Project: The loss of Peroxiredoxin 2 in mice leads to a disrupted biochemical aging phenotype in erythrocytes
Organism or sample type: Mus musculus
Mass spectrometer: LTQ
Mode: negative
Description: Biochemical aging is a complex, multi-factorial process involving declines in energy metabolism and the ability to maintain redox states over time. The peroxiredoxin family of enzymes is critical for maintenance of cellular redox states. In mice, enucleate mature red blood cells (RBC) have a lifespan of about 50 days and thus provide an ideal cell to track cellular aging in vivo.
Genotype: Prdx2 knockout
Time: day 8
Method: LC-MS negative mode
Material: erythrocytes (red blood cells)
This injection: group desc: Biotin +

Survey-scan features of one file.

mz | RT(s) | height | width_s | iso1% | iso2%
450.9 | 242 | 2.3e3 | 4 | - | -
379.5 | 242 | 1.9e3 | 5 | - | -
335.4 | 242 | 1.8e3 | 3 | - | -
361.0 | 242 | 1.5e3 | 5 | - | -
326.2 | 242 | 1.5e3 | 4 | - | -
406.4 | 242 | 1.3e3 | 5 | - | -
312.6 | 242 | 6.0e3 | 2 | - | -
215.1 | 242 | 5.7e3 | 4 | - | -
266.6 | 242 | 4.0e3 | 4 | - | -
225.2 | 242 | 3.7e3 | 4 | - | -
287.1 | 242 | 2.4e3 | 2 | - | -
614.2 | 242 | 2.4e3 | 2 | - | -
457.1 | 242 | 2.1e3 | 3 | - | -
502.8 | 242 | 1.9e3 | 7 | - | -
466.2 | 242 | 1.8e3 | 4 | - | -
343.4 | 242 | 1.8e3 | 3 | - | -
477.5 | 242 | 1.8e3 | 4 | - | -
608.5 | 242 | 1.8e3 | 3 | - | -
645.4 | 242 | 1.5e3 | 6 | - | -
846.4 | 242 | 1.5e3 | 3 | - | -
236.0 | 242 | 1.4e3 | 3 | - | -
516.0 | 242 | 1.3e3 | 5 | - | -
220.1 | 243 | 1.0e4 | 3 | - | -
218.0 | 243 | 5.8e3 | 3 | - | -
178.1 | 243 | 4.7e3 | 9 | - | -
589.1 | 243 | 3.8e3 | 2 | 43 | -
221.1 | 243 | 3.3e3 | 3 | - | -
703.1 | 243 | 3.3e3 | 3 | - | -
853.2 | 243 | 3.0e3 | 3 | - | -
239.1 | 243 | 3.0e3 | 6 | - | -
502.5 | 243 | 2.9e3 | 5 | - | -
742.5 | 243 | 2.4e3 | 4 | - | -
384.5 | 243 | 2.3e3 | 5 | - | -
377.0 | 243 | 2.2e3 | 3 | - | -
358.1 | 243 | 2.2e3 | 2 | - | -
294.4 | 243 | 2.0e3 | 3 | - | -
670.4 | 243 | 1.8e3 | 2 | - | -
355.0 | 243 | 1.8e3 | 2 | - | -
339.4 | 243 | 1.8e3 | 11 | - | -
618.5 | 243 | 1.7e3 | 5 | - | -
718.8 | 243 | 1.6e3 | 6 | - | -
749.5 | 243 | 1.6e3 | 3 | - | -
525.4 | 243 | 1.5e3 | 3 | - | -
462.7 | 243 | 1.4e3 | 3 | - | -
516.4 | 243 | 1.4e3 | 2 | - | -
445.8 | 243 | 1.3e3 | 4 | - | -
686.6 | 243 | 1.3e3 | 4 | - | -
253.1 | 243 | 1.2e4 | 3 | - | -
316.0 | 243 | 9.7e3 | 2 | - | -
367.3 | 243 | 3.8e3 | 3 | - | -
478.6 | 243 | 3.4e3 | 2 | - | -
363.1 | 243 | 2.8e3 | 9 | - | -
578.7 | 243 | 2.7e3 | 3 | - | -
286.4 | 243 | 2.7e3 | 8 | - | -
408.4 | 243 | 2.4e3 | 4 | - | -
524.7 | 243 | 2.3e3 | 5 | - | -
935.1 | 243 | 2.2e3 | 2 | - | -
582.1 | 243 | 2.1e3 | 6 | - | -
361.9 | 243 | 2.0e3 | 3 | - | -
665.0 | 243 | 1.9e3 | 3 | - | -
324.0 | 243 | 1.8e3 | 3 | - | -
586.0 | 243 | 1.8e3 | 4 | - | -
610.0 | 243 | 1.7e3 | 2 | - | -
751.1 | 243 | 1.6e3 | 2 | - | -
645.9 | 243 | 1.5e3 | 4 | - | -
700.3 | 243 | 1.5e3 | 6 | - | -
352.5 | 243 | 1.5e3 | 4 | - | -
510.8 | 243 | 1.4e3 | 4 | - | -
816.8 | 243 | 1.4e3 | 4 | - | -
444.7 | 243 | 1.4e3 | 6 | - | -
857.1 | 243 | 1.3e3 | 3 | - | -
219.2 | 243 | 1.6e4 | 3 | - | -
356.7 | 243 | 4.4e3 | 11 | - | -
372.7 | 243 | 3.8e3 | 35 | - | -
677.2 | 243 | 3.4e3 | 4 | - | -
392.4 | 243 | 3.4e3 | 2 | - | -
468.4 | 243 | 2.9e3 | 3 | - | -
338.8 | 243 | 2.6e3 | 4 | - | -
566.5 | 243 | 2.5e3 | 2 | - | -
412.6 | 243 | 2.0e3 | 2 | - | -
348.5 | 243 | 2.0e3 | 6 | - | -
650.0 | 243 | 1.8e3 | 3 | - | -
469.0 | 243 | 1.7e3 | 3 | - | -
579.8 | 243 | 1.7e3 | 3 | - | -
336.8 | 243 | 1.6e3 | 7 | - | -
460.6 | 243 | 1.5e3 | 3 | - | -
593.5 | 243 | 1.5e3 | 3 | - | -
288.1 | 243 | 1.4e3 | 3 | - | -
610.3 | 243 | 1.4e3 | 2 | - | -
552.8 | 243 | 1.3e3 | 3 | - | -
271.2 | 244 | 4.2e3 | 5 | - | -
250.3 | 244 | 3.8e3 | 6 | - | -
554.7 | 244 | 2.1e3 | 3 | - | -
424.7 | 244 | 1.7e3 | 3 | - | -
610.9 | 244 | 1.6e3 | 4 | - | -
643.9 | 244 | 1.6e3 | 9 | - | -
937.5 | 244 | 1.6e3 | 5 | - | -
636.7 | 244 | 1.5e3 | 3 | - | -
667.5 | 244 | 1.5e3 | 2 | - | -
658.6 | 244 | 1.4e3 | 3 | - | -
438.8 | 244 | 1.4e3 | 6 | - | -
381.9 | 244 | 1.3e3 | 5 | - | -
428.2 | 244 | 1.9e3 | 9 | - | -
730.8 | 244 | 1.6e3 | 2 | - | -
366.2 | 244 | 1.4e3 | 3 | - | -
268.3 | 245 | 3.1e3 | 4 | - | -
753.5 | 245 | 1.6e3 | 4 | - | -
539.8 | 245 | 1.3e3 | 5 | - | -
587.7 | 245 | 1.0e4 | 3 | 39 | 13
532.8 | 245 | 3.0e3 | 2 | 26 | -
440.0 | 245 | 2.3e3 | 8 | - | -
546.3 | 245 | 1.7e3 | 2 | - | -
404.3 | 245 | 1.5e3 | 7 | - | -
484.9 | 245 | 1.4e3 | 5 | - | -
763.9 | 245 | 1.4e3 | 4 | - | -
632.2 | 245 | 1.4e3 | 11 | - | -
340.6 | 245 | 1.4e3 | 3 | - | -
664.3 | 246 | 4.8e3 | 2 | 56 | 20
626.3 | 246 | 3.8e3 | 3 | 33 | 28
333.1 | 246 | 1.7e3 | 4 | - | -
301.8 | 246 | 7.4e3 | 4 | - | -
302.4 | 246 | 3.0e3 | 4 | - | -
357.0 | 246 | 2.7e3 | 7 | - | -
329.6 | 246 | 2.0e3 | 13 | - | -
765.1 | 246 | 1.8e3 | 3 | - | -
699.7 | 246 | 1.3e3 | 2 | - | -
648.4 | 247 | 2.3e3 | 5 | - | -
768.1 | 247 | 1.5e3 | 4 | - | -
697.0 | 247 | 1.3e3 | 4 | - | -
344.3 | 247 | 1.7e3 | 8 | - | -
463.7 | 247 | 1.6e3 | 4 | - | -
529.5 | 247 | 1.3e3 | 2 | - | -
429.6 | 248 | 2.1e3 | 3 | - | -
354.5 | 248 | 1.6e3 | 4 | - | -
413.2 | 248 | 1.5e3 | 6 | - | -
554.1 | 248 | 1.4e3 | 7 | - | -
448.6 | 248 | 1.3e3 | 2 | - | -
484.5 | 248 | 2.2e3 | 4 | - | -
432.7 | 248 | 1.8e3 | 13 | - | -
449.4 | 248 | 1.7e3 | 2 | - | -
384.7 | 248 | 1.6e3 | 2 | - | -
473.5 | 248 | 1.5e3 | 2 | - | -
315.0 | 249 | 3.8e3 | 3 | - | -
417.9 | 249 | 2.3e3 | 5 | - | -
381.1 | 249 | 1.7e3 | 9 | - | -
355.4 | 249 | 1.7e3 | 6 | - | -
376.1 | 249 | 1.6e3 | 4 | - | -
577.0 | 249 | 1.6e3 | 4 | - | -
446.5 | 249 | 1.5e3 | 4 | - | -
559.6 | 249 | 1.3e3 | 2 | - | -
292.3 | 249 | 1.3e3 | 4 | - | -
423.4 | 249 | 1.6e3 | 3 | - | -
524.8 | 249 | 1.6e3 | 3 | - | -
562.4 | 249 | 1.6e3 | 4 | - | -
386.0 | 249 | 1.5e3 | 11 | - | -
517.9 | 249 | 1.4e3 | 3 | - | -
420.8 | 249 | 1.3e3 | 4 | - | -
314.4 | 250 | 3.3e3 | 4 | - | -
462.4 | 250 | 2.3e3 | 5 | - | -
272.4 | 250 | 2.2e3 | 5 | - | -
472.8 | 250 | 1.8e3 | 2 | - | -
345.1 | 250 | 1.7e3 | 14 | - | -
486.2 | 250 | 1.6e3 | 5 | - | -
618.7 | 250 | 1.6e3 | 4 | - | -
624.2 | 250 | 1.6e3 | 3 | - | -
505.7 | 250 | 1.5e3 | 4 | - | -
275.0 | 250 | 2.4e3 | 9 | - | -
326.6 | 250 | 2.2e3 | 5 | - | -
474.8 | 250 | 2.1e3 | 3 | - | -
456.5 | 250 | 2.0e3 | 5 | - | -
434.3 | 250 | 1.8e3 | 12 | - | -
461.3 | 250 | 1.6e3 | 4 | - | -
488.6 | 250 | 1.5e3 | 4 | - | -
315.9 | 250 | 1.5e3 | 3 | - | -
516.5 | 250 | 1.4e3 | 5 | - | -
542.6 | 250 | 1.4e3 | 15 | - | -
443.7 | 250 | 1.4e3 | 4 | - | -
313.2 | 250 | 4.9e3 | 4 | - | -
261.2 | 250 | 2.3e3 | 6 | - | -
266.2 | 250 | 1.6e3 | 4 | - | -
454.6 | 250 | 1.4e3 | 5 | - | -
393.6 | 250 | 1.3e3 | 4 | - | -
602.1 | 250 | 1.3e3 | 5 | - | -
447.7 | 250 | 1.3e3 | 9 | - | -
458.5 | 250 | 1.3e3 | 5 | - | -
498.6 | 250 | 1.3e3 | 9 | - | -
305.2 | 250 | 1.3e3 | 9 | - | -
162.1 | 251 | 7.6e3 | 4 | - | -
524.0 | 251 | 2.5e3 | 1 | - | -
251.8 | 251 | 1.9e3 | 5 | - | -
322.2 | 251 | 1.5e3 | 3 | - | -
564.6 | 251 | 1.3e3 | 5 | - | -
692.0 | 251 | 1.3e3 | 3 | - | -
280.5 | 251 | 2.6e3 | 11 | - | -
370.5 | 251 | 2.2e3 | 7 | - | -
424.8 | 251 | 1.7e3 | 5 | - | -
348.3 | 251 | 1.6e3 | 4 | - | -
487.4 | 251 | 1.4e3 | 2 | - | -
327.0 | 252 | 2.7e3 | 3 | - | -
266.6 | 252 | 2.4e3 | 4 | - | -
412.6 | 252 | 2.1e3 | 11 | - | -
503.1 | 252 | 1.8e3 | 6 | - | -
415.9 | 252 | 1.5e3 | 4 | - | -
631.6 | 252 | 1.5e3 | 3 | - | -
386.4 | 252 | 1.4e3 | 3 | - | -
745.8 | 252 | 1.3e3 | 5 | - | -
272.9 | 252 | 2.7e3 | 11 | - | -
513.8 | 252 | 2.0e3 | 5 | - | -
384.8 | 252 | 1.6e3 | 6 | - | -
476.7 | 252 | 1.5e3 | 5 | - | -
287.5 | 252 | 1.3e3 | 8 | - | -
468.8 | 252 | 1.3e3 | 8 | - | -
237.1 | 253 | 2.6e3 | 8 | - | -
759.0 | 253 | 1.6e3 | 2 | - | -
451.4 | 253 | 1.6e3 | 7 | - | -
484.7 | 253 | 1.3e3 | 5 | - | -
338.3 | 253 | 1.7e3 | 12 | - | -
352.3 | 253 | 1.3e3 | 4 | - | -
502.1 | 254 | 4.2e3 | 7 | - | -
373.5 | 254 | 1.9e3 | 14 | - | -
326.5 | 254 | 1.6e3 | 2 | - | -
477.6 | 254 | 1.4e3 | 8 | - | -
530.7 | 254 | 1.3e3 | 5 | - | -
551.3 | 254 | 1.3e3 | 5 | - | -
490.6 | 254 | 1.3e3 | 9 | - | -
350.5 | 254 | 2.6e3 | 23 | 35 | -
493.7 | 254 | 2.2e3 | 5 | - | -
453.7 | 254 | 2.1e3 | 5 | - | -
392.7 | 254 | 1.8e3 | 3 | - | -
429.3 | 254 | 1.7e3 | 4 | - | -
374.1 | 254 | 1.7e3 | 3 | - | -
394.8 | 254 | 1.5e3 | 4 | - | -
349.5 | 254 | 1.3e3 | 5 | - | -
431.6 | 255 | 2.1e3 | 4 | - | -
303.0 | 255 | 1.9e3 | 5 | - | -
522.6 | 255 | 1.7e3 | 12 | - | -
309.1 | 255 | 1.6e3 | 4 | - | -
628.5 | 255 | 1.6e3 | 6 | - | -
518.5 | 255 | 1.6e3 | 5 | 50 | -
656.2 | 255 | 1.5e3 | 3 | - | -
564.1 | 255 | 1.4e3 | 3 | - | -
569.1 | 255 | 1.4e3 | 5 | - | -
611.5 | 255 | 1.4e3 | 4 | - | -
612.5 | 255 | 1.3e3 | 7 | 59 | -
424.4 | 255 | 1.3e3 | 8 | - | -
655.2 | 255 | 1.3e3 | 6 | - | -
502.6 | 255 | 3.3e3 | 5 | - | -
433.5 | 255 | 1.7e3 | 4 | - | -
485.6 | 255 | 1.6e3 | 4 | - | -
475.5 | 255 | 1.4e3 | 6 | - | -
389.9 | 255 | 1.4e3 | 2 | - | -
387.6 | 255 | 1.3e3 | 7 | - | -
495.2 | 255 | 1.3e3 | 4 | - | -
727.5 | 255 | 1.3e3 | 3 | - | -
508.7 | 255 | 1.3e3 | 5 | - | -
370.0 | 255 | 2.1e3 | 3 | - | -
500.4 | 255 | 1.8e3 | 7 | - | -
372.1 | 255 | 1.8e3 | 12 | - | -
288.0 | 255 | 1.6e3 | 9 | - | -
487.8 | 255 | 1.5e3 | 11 | - | -
476.2 | 255 | 1.4e3 | 8 | - | -
545.8 | 255 | 1.3e3 | 7 | - | -
442.5 | 256 | 2.1e3 | 5 | - | -
484.3 | 256 | 1.9e3 | 4 | - | -
736.5 | 256 | 1.5e3 | 5 | - | -
629.6 | 256 | 1.5e3 | 4 | - | -
427.6 | 256 | 1.4e3 | 6 | - | -
563.6 | 256 | 1.4e3 | 2 | - | -
399.8 | 256 | 1.3e3 | 6 | - | -
501.7 | 256 | 2.3e3 | 4 | - | -
509.4 | 256 | 1.9e3 | 3 | - | -
500.9 | 256 | 1.7e3 | 5 | - | -
552.2 | 256 | 1.6e3 | 4 | - | -
626.2 | 256 | 1.5e3 | 3 | - | -
630.3 | 256 | 1.5e3 | 2 | 55 | -
754.0 | 256 | 1.3e3 | 4 | - | -
418.2 | 257 | 4.4e3 | 8 | - | -
371.1 | 257 | 2.2e3 | 2 | - | -
377.0 | 257 | 2.2e3 | 3 | - | -
595.3 | 257 | 1.4e3 | 7 | - | -
459.6 | 257 | 1.4e3 | 10 | - | -
572.4 | 257 | 1.3e3 | 6 | - | -
192.1 | 257 | 1.9e3 | 3 | - | -
456.3 | 257 | 1.9e3 | 2 | - | -
575.3 | 257 | 1.6e3 | 5 | - | -
413.6 | 257 | 1.6e3 | 4 | - | -
586.3 | 257 | 1.5e3 | 5 | - | -
607.4 | 257 | 1.4e3 | 3 | - | -
365.2 | 258 | 2.6e3 | 4 | - | -
636.3 | 258 | 2.3e3 | 3 | - | -
480.8 | 258 | 2.0e3 | 7 | - | -
302.5 | 258 | 1.8e3 | 4 | - | -
523.6 | 258 | 1.5e3 | 4 | - | -
408.5 | 258 | 1.3e3 | 3 | - | -
301.2 | 258 | 3.1e3 | 14 | - | -
524.5 | 258 | 2.4e3 | 6 | - | -
331.3 | 258 | 2.0e3 | 6 | - | -
935.1 | 258 | 1.9e3 | 2 | - | -
437.9 | 258 | 1.8e3 | 4 | - | -
338.9 | 258 | 1.6e3 | 5 | - | -
332.6 | 258 | 1.6e3 | 3 | - | -
406.5 | 258 | 1.3e3 | 3 | - | -
266.2 | 259 | 1.7e3 | 7 | - | -
474.7 | 259 | 1.6e3 | 15 | - | -
493.0 | 259 | 1.4e3 | 1 | - | -
496.6 | 259 | 1.4e3 | 8 | - | -
483.8 | 259 | 1.3e3 | 4 | - | -
368.4 | 259 | 1.3e3 | 10 | - | -
544.1 | 259 | 1.3e3 | 2 | - | -
400.9 | 259 | 4.0e3 | 14 | - | -
671.4 | 259 | 1.7e3 | 17 | - | -
268.2 | 259 | 1.6e3 | 4 | - | -
348.9 | 259 | 1.5e3 | 11 | - | -
815.2 | 259 | 1.5e3 | 5 | - | -
494.5 | 259 | 1.4e3 | 4 | - | -
552.6 | 259 | 1.3e3 | 5 | - | -
416.4 | 260 | 5.0e3 | 2 | - | -
396.5 | 260 | 2.5e3 | 7 | - | -
415.6 | 260 | 2.4e3 | 3 | - | -
428.6 | 260 | 2.3e3 | 4 | - | -
343.2 | 260 | 2.3e3 | 7 | - | -
357.9 | 260 | 1.4e3 | 6 | - | -
466.3 | 260 | 1.4e3 | 2 | - | -
470.2 | 260 | 1.3e3 | 3 | - | -
441.5 | 260 | 1.9e3 | 5 | - | -
476.0 | 260 | 1.9e3 | 4 | - | -
359.0 | 260 | 1.9e3 | 4 | - | -
670.3 | 260 | 1.8e3 | 10 | - | -
413.2 | 260 | 1.7e3 | 2 | - | -
443.0 | 260 | 1.6e3 | 7 | - | -
498.4 | 260 | 1.6e3 | 5 | - | -
467.0 | 260 | 1.5e3 | 6 | - | -
458.4 | 260 | 1.5e3 | 5 | - | -
362.2 | 260 | 1.4e3 | 8 | - | -
344.8 | 260 | 2.3e3 | 6 | - | -
643.7 | 260 | 1.6e3 | 2 | - | -
238.1 | 260 | 1.5e3 | 8 | - | -
451.8 | 260 | 1.5e3 | 6 | - | -
725.8 | 260 | 1.4e3 | 2 | - | -
539.9 | 260 | 1.4e3 | 3 | - | -
144.3 | 261 | 6.8e3 | 12 | - | -
356.7 | 261 | 5.3e3 | 19 | - | -
300.3 | 261 | 1.9e3 | 20 | - | -
414.0 | 261 | 1.6e3 | 5 | - | -
291.1 | 261 | 1.5e3 | 10 | - | -
514.6 | 261 | 1.5e3 | 2 | - | -
472.1 | 261 | 1.4e3 | 4 | - | -
347.1 | 261 | 1.4e3 | 3 | - | -
261.2 | 261 | 6.4e3 | 3 | - | -
944.1 | 261 | 3.8e3 | 2 | - | -
333.9 | 261 | 3.5e3 | 4 | - | -
156.3 | 261 | 3.4e3 | 5 | - | -
417.1 | 261 | 2.5e3 | 8 | - | -
266.7 | 261 | 2.3e3 | 6 | - | -
376.5 | 261 | 2.3e3 | 5 | - | -
375.3 | 261 | 2.1e3 | 2 | - | -
342.8 | 261 | 1.9e3 | 5 | - | -
602.2 | 261 | 1.6e3 | 3 | - | -
564.0 | 261 | 1.5e3 | 3 | - | -
379.1 | 261 | 1.4e3 | 2 | - | -
225.1 | 262 | 4.8e3 | 9 | - | -
619.2 | 262 | 3.7e3 | 3 | 33 | -
247.2 | 262 | 1.9e3 | 2 | - | -
465.1 | 262 | 1.6e3 | 7 | - | -
362.4 | 262 | 1.5e3 | 6 | - | -
368.9 | 262 | 1.3e3 | 5 | - | -
534.3 | 262 | 4.4e3 | 2 | 47 | -
248.1 | 262 | 3.1e3 | 2 | - | -
373.4 | 262 | 2.1e3 | 5 | - | -
617.5 | 262 | 1.8e3 | 7 | - | -
288.8 | 262 | 1.8e3 | 7 | - | -
274.1 | 262 | 1.6e3 | 5 | - | -
448.7 | 262 | 1.5e3 | 5 | - | -
341.5 | 262 | 1.3e3 | 6 | - | -
637.3 | 262 | 1.3e3 | 7 | - | -
354.6 | 263 | 1.9e3 | 3 | - | -
460.6 | 263 | 1.7e3 | 16 | - | -
343.6 | 263 | 1.5e3 | 4 | - | -
562.6 | 263 | 1.5e3 | 3 | - | -
653.9 | 263 | 1.4e3 | 4 | - | -
331.2 | 263 | 1.4e3 | 2 | - | -
721.7 | 263 | 1.4e3 | 4 | - | -
538.5 | 263 | 1.3e3 | 7 | - | -
250.8 | 263 | 8.5e3 | 22 | - | -
285.3 | 263 | 3.2e3 | 5 | - | -
463.3 | 263 | 2.5e3 | 4 | 46 | -
408.0 | 263 | 2.5e3 | 2 | - | -
309.1 | 263 | 2.5e3 | 7 | - | -
325.5 | 263 | 2.4e3 | 4 | - | -
399.4 | 263 | 1.9e3 | 12 | - | -
484.8 | 263 | 1.7e3 | 3 | - | -
328.7 | 264 | 3.8e3 | 22 | - | -
332.9 | 264 | 2.3e3 | 6 | - | -
796.8 | 264 | 1.6e3 | 2 | - | -
340.5 | 264 | 1.4e3 | 6 | - | -
430.3 | 264 | 1.3e3 | 4 | - | -
330.7 | 264 | 4.0e3 | 4 | - | -
314.4 | 264 | 2.8e3 | 11 | - | -
448.2 | 264 | 1.4e3 | 5 | - | -
313.1 | 264 | 4.8e3 | 4 | - | -
